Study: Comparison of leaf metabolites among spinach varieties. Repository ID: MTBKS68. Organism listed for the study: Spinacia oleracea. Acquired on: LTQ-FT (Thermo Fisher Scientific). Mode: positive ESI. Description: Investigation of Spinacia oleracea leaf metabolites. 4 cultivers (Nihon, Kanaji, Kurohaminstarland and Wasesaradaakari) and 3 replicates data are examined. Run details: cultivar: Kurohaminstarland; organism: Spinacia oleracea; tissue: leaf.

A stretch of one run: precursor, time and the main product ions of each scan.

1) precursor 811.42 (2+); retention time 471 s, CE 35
666.52 15
680.17 61
681.09 14
722.90 17
736.72 100
737.44 24
788.23 20
793.58 10
1165.59 16
1222.52 9

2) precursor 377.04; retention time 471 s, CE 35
307.99 31
309.08 100
358.99 6

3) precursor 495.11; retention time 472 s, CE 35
300.59 7
333.05 27
349.09 12
360.96 100
391.15 5
397.32 8
406.94 4
427.59 8
449.06 19
476.94 20

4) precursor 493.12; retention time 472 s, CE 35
240.64 15
262.19 16
313.13 15
316.96 100
331.21 39
359.14 78
376.99 46
403.35 39
447.25 23
474.82 44

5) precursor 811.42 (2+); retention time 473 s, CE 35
666.16 13
679.99 21
680.70 37
722.83 11
736.77 100
737.43 25
788.48 19
793.64 10
1164.46 8
1165.53 17

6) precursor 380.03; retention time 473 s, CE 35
311.87 100

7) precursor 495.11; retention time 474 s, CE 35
319.08 16
332.91 8
336.88 5
349.01 6
361.01 100
377.75 4
381.15 7
404.75 13
418.53 5
476.93 9

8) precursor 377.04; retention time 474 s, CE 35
308.00 31
308.98 100

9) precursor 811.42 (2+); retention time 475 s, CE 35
666.25 13
680.18 55
680.98 13
722.73 12
736.76 100
737.45 32
788.55 23
793.62 11
1164.62 11
1165.58 17

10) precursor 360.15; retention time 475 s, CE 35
212.93 20
288.81 13
306.79 12
324.26 41
324.93 55
328.06 23
342.10 52
342.86 45
345.11 92
346.14 100

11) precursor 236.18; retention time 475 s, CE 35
86.27 100
87.29 15

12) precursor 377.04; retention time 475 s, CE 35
307.97 35
308.96 100
358.96 6

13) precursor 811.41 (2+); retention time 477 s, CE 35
666.26 15
680.24 62
680.94 15
723.06 15
736.72 100
737.39 26
788.49 24
793.55 9
1164.64 12
1165.56 20

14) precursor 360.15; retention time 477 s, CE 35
198.24 12
324.25 20
324.87 60
328.13 25
331.09 14
342.21 41
343.01 37
344.42 12
345.05 84
346.06 100

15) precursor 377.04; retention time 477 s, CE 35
308.08 40
308.96 100

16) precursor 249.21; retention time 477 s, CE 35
101.11 6
114.41 11
115.17 28
117.27 15
172.44 16
173.10 100
175.13 7
193.34 5
202.90 5
231.11 14

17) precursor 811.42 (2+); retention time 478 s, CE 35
666.16 11
680.23 47
681.00 16
722.75 16
736.76 100
737.53 35
788.43 21
1066.54 8
1165.53 15
1222.59 10

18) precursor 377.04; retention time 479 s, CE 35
308.04 42
308.96 100
358.99 4

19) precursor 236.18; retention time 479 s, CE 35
86.28 100
87.29 11

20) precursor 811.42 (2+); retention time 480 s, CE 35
666.15 15
679.92 20
680.55 58
723.00 21
736.75 100
737.41 43
788.37 19
789.09 15
794.09 14
1165.53 25

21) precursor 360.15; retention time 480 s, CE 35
213.21 20
271.88 21
276.52 13
324.76 86
328.20 25
331.34 12
342.09 20
342.89 56
345.12 84
346.04 100

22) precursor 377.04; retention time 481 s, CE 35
307.99 35
309.01 100

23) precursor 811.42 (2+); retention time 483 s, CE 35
666.50 16
680.24 61
681.02 12
722.91 23
736.71 100
737.37 41
788.53 30
1165.48 20
1166.48 7
1222.54 9

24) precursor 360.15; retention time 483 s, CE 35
213.17 22
245.31 10
271.71 27
289.13 11
324.22 16
324.93 48
328.20 22
342.59 69
345.03 81
346.11 100

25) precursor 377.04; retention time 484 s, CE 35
308.00 33
308.98 100

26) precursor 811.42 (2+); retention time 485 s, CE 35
666.15 17
680.32 65
722.81 16
736.76 100
737.56 31
788.45 21
793.63 15
1066.46 8
1164.58 9
1165.57 18

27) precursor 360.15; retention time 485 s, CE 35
213.02 19
288.78 18
324.85 79
328.17 17
331.17 23
342.02 38
342.85 35
343.70 17
345.09 100
346.09 92

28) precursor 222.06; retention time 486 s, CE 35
113.23 11
152.21 12
154.29 5
169.17 13
186.21 18
186.91 100
203.94 14
204.89 19

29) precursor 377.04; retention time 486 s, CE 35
307.97 33
308.99 100
359.02 4

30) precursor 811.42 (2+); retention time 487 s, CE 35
666.14 12
680.33 64
722.91 17
736.81 100
737.51 19
788.48 25
793.57 10
1164.50 8
1165.51 18
1222.65 6

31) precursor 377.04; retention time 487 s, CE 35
307.99 31
309.01 100

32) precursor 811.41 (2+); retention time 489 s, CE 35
666.21 21
680.15 63
680.84 18
722.71 17
736.47 62
737.08 100
788.27 23
793.97 9
1164.54 12
1165.52 17

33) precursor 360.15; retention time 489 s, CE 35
213.18 16
271.35 21
324.01 15
324.88 43
328.15 18
331.01 13
342.19 15
342.83 23
345.00 100
346.15 73

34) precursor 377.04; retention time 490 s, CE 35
307.99 32
308.97 100

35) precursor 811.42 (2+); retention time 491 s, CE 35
666.14 19
679.87 15
680.53 70
722.78 18
736.71 100
737.40 52
788.57 36
793.58 14
1165.46 20
1222.50 11

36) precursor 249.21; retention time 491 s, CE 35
101.13 9
114.36 5
115.08 32
117.24 13
132.18 4
172.47 25
173.11 100
175.05 12
203.10 4
231.12 15

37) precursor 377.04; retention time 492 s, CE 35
308.05 36
308.97 100

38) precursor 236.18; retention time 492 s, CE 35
86.28 100
87.35 18
166.16 3

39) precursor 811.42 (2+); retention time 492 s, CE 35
666.15 12
679.79 14
680.45 51
722.72 13
736.31 13
736.97 100
788.43 22
793.92 9
1165.54 19
1222.52 9

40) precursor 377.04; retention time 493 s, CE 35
308.07 43
308.99 100
358.99 4

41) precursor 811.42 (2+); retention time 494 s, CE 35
666.27 13
680.39 71
722.88 13
736.73 100
737.40 41
788.49 22
793.59 13
1164.49 8
1165.48 21
1222.55 8

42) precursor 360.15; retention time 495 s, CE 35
213.20 31
245.31 15
263.46 16
271.73 44
324.34 67
325.11 36
342.13 90
342.98 62
345.16 92
346.14 100

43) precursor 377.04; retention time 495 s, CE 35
307.98 27
308.97 100

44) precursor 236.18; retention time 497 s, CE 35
86.26 100
87.28 16

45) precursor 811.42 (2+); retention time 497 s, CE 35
666.17 11
680.24 48
680.96 12
722.97 21
736.76 100
737.44 25
788.53 24
794.04 8
1164.63 12
1165.52 14

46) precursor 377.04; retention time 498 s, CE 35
308.04 39
309.01 100

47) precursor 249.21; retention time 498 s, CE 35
101.27 4
115.17 30
117.22 11
132.36 4
172.27 10
173.16 100
175.20 7
230.99 9

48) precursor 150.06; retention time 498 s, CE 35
104.19 32
133.11 100

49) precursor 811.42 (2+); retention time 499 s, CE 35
666.24 13
679.86 17
680.50 43
722.96 15
736.35 12
737.02 100
788.47 22
793.96 9
1066.50 9
1165.54 17

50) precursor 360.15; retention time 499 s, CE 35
213.22 31
271.41 64
272.25 20
324.04 35
324.86 61
328.14 28
342.17 80
343.12 42
345.19 95
346.14 100

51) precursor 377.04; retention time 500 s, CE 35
307.99 32
309.02 100

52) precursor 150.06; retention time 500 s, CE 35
104.24 33
133.15 100

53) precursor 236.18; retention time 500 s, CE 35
86.25 100
87.25 12

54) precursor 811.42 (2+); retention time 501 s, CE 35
666.24 11
680.29 47
680.90 12
722.94 13
736.34 16
737.00 100
788.45 19
793.97 8
1164.63 9
1165.58 16

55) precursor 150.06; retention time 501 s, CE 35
104.20 33
133.17 100

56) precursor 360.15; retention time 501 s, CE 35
147.96 18
271.48 70
272.20 13
323.79 20
324.88 100
327.90 12
342.07 31
342.93 61
345.19 57
346.13 54

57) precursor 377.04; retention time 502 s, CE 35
307.97 36
308.95 100

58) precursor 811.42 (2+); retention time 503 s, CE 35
666.47 12
680.19 50
680.90 14
722.97 24
736.72 100
737.41 37
788.50 24
793.75 11
1164.49 9
1165.45 20

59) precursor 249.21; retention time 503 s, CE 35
86.34 4
101.19 5
114.44 4
115.08 25
117.24 16
171.79 3
173.11 100
175.22 7
193.23 4
230.99 15

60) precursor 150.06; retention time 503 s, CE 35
104.22 31
133.10 100
